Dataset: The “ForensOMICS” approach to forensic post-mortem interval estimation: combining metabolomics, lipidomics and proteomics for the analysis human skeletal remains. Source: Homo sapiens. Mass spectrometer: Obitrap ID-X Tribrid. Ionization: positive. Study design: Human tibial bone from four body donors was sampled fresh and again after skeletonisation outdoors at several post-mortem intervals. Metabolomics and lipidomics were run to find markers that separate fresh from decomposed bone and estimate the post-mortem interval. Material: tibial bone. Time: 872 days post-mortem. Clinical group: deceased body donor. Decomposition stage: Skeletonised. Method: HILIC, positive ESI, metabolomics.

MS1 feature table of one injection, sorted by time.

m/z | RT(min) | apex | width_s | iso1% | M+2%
350.326 | 6.21 | 4.0e4 | 7 | - | -
198.127 | 6.21 | 3.9e4 | 14 | - | -
859.101 | 6.21 | 3.9e4 | 14 | - | -
543.339 | 6.21 | 3.8e4 | 6 | - | -
131.094 | 6.22 | 7.2e4 | 7 | - | -
271.140 | 6.22 | 4.6e4 | 5 | - | -
710.949 | 6.22 | 3.8e4 | 3 | - | -
375.347 | 6.22 | 3.4e4 | 7 | - | -
423.776 | 6.24 | 4.0e4 | 2 | - | -
112.087 | 6.25 | 2.4e5 | 2 | - | -
273.217 | 6.25 | 1.7e5 | 5 | - | -
583.409 | 6.25 | 9.6e4 | 6 | - | -
624.956 | 6.25 | 3.7e4 | 9 | - | -
605.818 | 6.25 | 3.3e4 | 3 | - | -
126.055 | 6.26 | 4.2e5 | 12 | - | -
254.113 | 6.26 | 5.5e4 | 6 | - | -
227.175 | 6.26 | 4.4e4 | 48 | - | -
217.129 | 6.30 | 3.2e5 | 6 | - | -
155.054 | 6.30 | 2.8e5 | 6 | - | -
539.383 | 6.30 | 9.9e4 | 6 | - | -
636.444 | 6.30 | 7.7e4 | 8 | - | -
501.382 | 6.30 | 6.7e4 | 8 | - | -
159.112 | 6.30 | 6.1e4 | 5 | - | -
232.190 | 6.30 | 5.0e4 | 8 | - | -
331.002 | 6.30 | 4.4e4 | 7 | - | -
553.354 | 6.30 | 4.3e4 | 4 | - | -
968.164 | 6.30 | 3.7e4 | 5 | - | -
172.152 | 6.30 | 3.4e4 | 12 | - | -
210.112 | 6.34 | 5.1e4 | 7 | - | -
837.089 | 6.34 | 4.9e4 | 7 | - | -
412.784 | 6.34 | 3.4e4 | 5 | - | -
173.460 | 6.36 | 4.4e5 | 3 | - | -
641.776 | 6.36 | 7.2e4 | 5 | - | -
612.425 | 6.36 | 6.8e4 | 21 | - | -
578.745 | 6.36 | 4.4e4 | 6 | - | -
589.759 | 6.36 | 4.0e4 | 7 | - | -
140.081 | 6.37 | 5.3e4 | 6 | - | -
666.467 | 6.38 | 4.7e4 | 9 | - | -
137.071 | 6.41 | 4.1e5 | 5 | 8 | -
173.460 | 6.41 | 2.9e5 | 2 | - | -
640.403 | 6.41 | 1.0e5 | 4 | - | -
549.266 | 6.41 | 1.0e5 | 6 | - | -
680.804 | 6.41 | 5.5e4 | 7 | - | -
412.219 | 6.41 | 4.0e4 | 5 | - | -
401.764 | 6.41 | 3.8e4 | 5 | - | -
422.384 | 6.41 | 3.8e4 | 41 | - | -
160.108 | 6.42 | 1.6e5 | 4 | - | -
820.512 | 6.42 | 9.5e4 | 4 | - | -
929.575 | 6.42 | 6.7e4 | 6 | - | -
479.643 | 6.42 | 6.4e4 | 2 | - | -
538.679 | 6.42 | 5.0e4 | 10 | - | -
509.327 | 6.42 | 5.0e4 | 4 | - | -
887.607 | 6.42 | 4.9e4 | 7 | - | -
379.249 | 6.42 | 4.3e4 | 3 | - | -
754.974 | 6.42 | 3.9e4 | 10 | - | -
627.101 | 6.42 | 3.9e4 | 6 | - | -
684.429 | 6.42 | 3.7e4 | 22 | - | -
554.392 | 6.42 | 3.6e4 | 14 | - | -
602.943 | 6.42 | 3.6e4 | 21 | - | -
695.509 | 6.42 | 3.5e4 | 9 | - | -
859.101 | 6.42 | 3.5e4 | 7 | - | -
519.041 | 6.43 | 4.3e4 | 8 | 92 | -
325.955 | 6.43 | 4.1e4 | 5 | - | -
203.015 | 6.44 | 9.0e4 | 3 | - | -
565.823 | 6.44 | 5.9e4 | 5 | - | -
522.773 | 6.44 | 3.4e4 | 7 | - | -
492.816 | 6.45 | 2.5e5 | 9 | 13 | -
570.711 | 6.45 | 1.9e5 | 2 | - | -
469.799 | 6.45 | 1.6e5 | 9 | - | -
470.811 | 6.45 | 1.0e5 | 7 | - | -
428.798 | 6.45 | 7.9e4 | 11 | - | -
731.457 | 6.47 | 3.7e5 | 3 | - | -
453.785 | 6.47 | 2.3e5 | 10 | 15 | -
819.509 | 6.47 | 2.2e5 | 3 | - | -
478.974 | 6.47 | 1.7e5 | 14 | - | -
948.717 | 6.47 | 1.6e5 | 3 | - | -
772.612 | 6.47 | 1.3e5 | 3 | - | -
668.480 | 6.47 | 1.3e5 | 3 | - | -
728.587 | 6.47 | 1.2e5 | 3 | - | -
372.259 | 6.47 | 1.2e5 | 3 | - | -
886.049 | 6.47 | 1.1e5 | 3 | - | -
111.091 | 6.47 | 9.9e4 | 10 | - | -
908.062 | 6.47 | 8.2e4 | 5 | - | -
842.525 | 6.47 | 7.5e4 | 7 | - | -
651.120 | 6.47 | 7.1e4 | 7 | - | -
688.935 | 6.47 | 6.0e4 | 16 | - | -
712.328 | 6.47 | 6.0e4 | 4 | - | -
673.495 | 6.47 | 5.8e4 | 6 | - | -
423.777 | 6.47 | 5.2e4 | 7 | - | -
578.369 | 6.47 | 5.0e4 | 22 | - | -
445.789 | 6.47 | 4.7e4 | 17 | - | -
524.003 | 6.47 | 4.6e4 | 30 | - | -
275.978 | 6.47 | 4.6e4 | 5 | - | -
385.379 | 6.47 | 4.5e4 | 8 | - | -
518.316 | 6.47 | 4.0e4 | 18 | - | -
946.152 | 6.47 | 3.8e4 | 3 | - | -
597.380 | 6.47 | 3.8e4 | 7 | - | -
514.389 | 6.47 | 3.6e4 | 9 | - | -
392.748 | 6.47 | 3.5e4 | 4 | - | -
684.763 | 6.47 | 3.5e4 | 5 | - | -
490.818 | 6.47 | 3.5e4 | 2 | - | -
567.026 | 6.51 | 2.1e5 | 25 | - | -
626.062 | 6.51 | 1.3e5 | 11 | - | -
863.535 | 6.51 | 1.2e5 | 10 | - | -
371.227 | 6.51 | 9.6e4 | 4 | - | -
655.413 | 6.51 | 8.4e4 | 16 | - | -
624.956 | 6.51 | 5.3e4 | 7 | - | -
641.072 | 6.51 | 5.2e4 | 38 | - | -
582.705 | 6.51 | 4.6e4 | 24 | - | -
815.076 | 6.51 | 4.5e4 | 5 | - | -
710.949 | 6.51 | 3.9e4 | 5 | - | -
627.435 | 6.51 | 3.9e4 | 6 | - | -
159.149 | 6.51 | 3.8e4 | 5 | - | -
401.764 | 6.51 | 3.3e4 | 6 | - | -
410.788 | 6.53 | 1.1e5 | 7 | - | -
553.354 | 6.53 | 4.4e4 | 12 | - | -
568.029 | 6.54 | 3.5e4 | 20 | - | -
582.036 | 6.55 | 2.2e5 | 13 | 54 | -
515.210 | 6.55 | 2.1e5 | 5 | 20 | -
611.721 | 6.55 | 7.4e4 | 14 | - | -
537.192 | 6.55 | 5.6e4 | 5 | - | -
655.747 | 6.55 | 4.8e4 | 14 | - | -
370.735 | 6.55 | 4.3e4 | 6 | - | -
538.286 | 6.55 | 3.9e4 | 6 | - | -
392.373 | 6.55 | 3.6e4 | 10 | - | -
229.154 | 6.58 | 1.6e5 | 7 | 12 | -
625.728 | 6.60 | 1.0e5 | 17 | - | -
596.377 | 6.61 | 1.7e5 | 18 | - | -
146.125 | 6.61 | 3.3e4 | 5 | - | -
666.130 | 6.63 | 3.7e4 | 10 | - | -
173.459 | 6.64 | 2.1e5 | 3 | - | -
611.052 | 6.64 | 1.5e5 | 10 | 111 | -
696.436 | 6.64 | 1.4e5 | 13 | - | -
553.020 | 6.64 | 1.1e5 | 16 | - | -
640.738 | 6.64 | 1.0e5 | 23 | - | -
567.695 | 6.64 | 9.9e4 | 17 | - | -
710.447 | 6.64 | 9.4e4 | 13 | - | -
885.548 | 6.64 | 8.8e4 | 23 | 47 | -
778.546 | 6.64 | 7.9e4 | 4 | - | -
626.397 | 6.64 | 5.4e4 | 4 | - | -
684.764 | 6.64 | 5.1e4 | 8 | - | -
708.510 | 6.64 | 4.9e4 | 12 | - | -
669.754 | 6.64 | 4.9e4 | 17 | 128 | -
716.435 | 6.64 | 4.7e4 | 6 | - | -
651.120 | 6.64 | 4.0e4 | 10 | - | -
629.470 | 6.64 | 3.9e4 | 24 | - | -
466.410 | 6.64 | 3.8e4 | 12 | - | -
597.380 | 6.64 | 3.7e4 | 4 | - | -
540.446 | 6.64 | 3.7e4 | 9 | - | -
408.368 | 6.64 | 3.7e4 | 38 | - | -
908.561 | 6.64 | 3.6e4 | 24 | - | -
563.430 | 6.64 | 3.6e4 | 4 | - | -
607.457 | 6.64 | 3.6e4 | 18 | - | -
713.008 | 6.64 | 3.5e4 | 7 | - | -
696.011 | 6.64 | 3.4e4 | 7 | - | -
718.024 | 6.64 | 3.4e4 | 10 | - | -
134.117 | 6.65 | 6.7e4 | 6 | - | -
598.085 | 6.65 | 4.4e4 | 9 | - | -
199.071 | 6.68 | 8.5e4 | 8 | - | -
238.079 | 6.69 | 2.0e5 | 6 | - | -
216.097 | 6.69 | 1.8e5 | 6 | - | -
314.181 | 6.69 | 3.7e4 | 6 | - | -
261.155 | 6.69 | 3.7e4 | 5 | - | -
493.817 | 6.70 | 4.9e4 | 9 | - | -
429.809 | 6.70 | 4.6e4 | 6 | - | -
430.794 | 6.70 | 4.6e4 | 7 | - | -
717.522 | 6.70 | 3.7e4 | 15 | - | -
171.076 | 6.70 | 3.5e4 | 4 | - | -
184.133 | 6.70 | 6.4e4 | 6 | - | -
929.574 | 6.70 | 6.3e4 | 4 | - | -
723.459 | 6.70 | 4.3e4 | 6 | - | -
386.238 | 6.70 | 4.3e4 | 7 | - | -
583.744 | 6.70 | 3.7e4 | 6 | - | -
171.112 | 6.70 | 3.7e4 | 6 | - | -
945.650 | 6.70 | 3.5e4 | 11 | 71 | -
614.483 | 6.70 | 3.4e4 | 7 | - | -
259.201 | 6.71 | 2.4e5 | 4 | 16 | -
451.814 | 6.71 | 6.4e4 | 8 | - | -
588.722 | 6.71 | 5.0e4 | 9 | - | -
453.785 | 6.72 | 3.9e5 | 9 | 16 | -
303.883 | 6.72 | 3.2e5 | 8 | - | -
410.788 | 6.72 | 2.3e5 | 7 | - | -
570.712 | 6.72 | 1.7e5 | 8 | 25 | -
428.798 | 6.72 | 1.5e5 | 7 | - | -
139.988 | 6.72 | 1.4e5 | 9 | - | -
427.814 | 6.72 | 1.3e5 | 7 | - | -
412.783 | 6.72 | 8.9e4 | 7 | - | -
140.995 | 6.72 | 8.5e4 | 8 | - | -
487.810 | 6.72 | 7.1e4 | 7 | - | -
488.822 | 6.72 | 5.8e4 | 5 | - | -
490.819 | 6.72 | 4.6e4 | 3 | - | -
522.774 | 6.72 | 4.4e4 | 11 | - | -
280.867 | 6.72 | 4.2e4 | 3 | - | -
568.715 | 6.72 | 3.8e4 | 12 | - | -
141.958 | 6.72 | 3.5e4 | 4 | - | -
159.149 | 6.75 | 1.1e5 | 4 | - | -
245.160 | 6.78 | 1.2e5 | 4 | - | -
187.126 | 6.78 | 6.8e4 | 10 | - | -
571.248 | 6.78 | 5.0e4 | 5 | - | -
127.058 | 6.78 | 4.5e4 | 11 | - | -
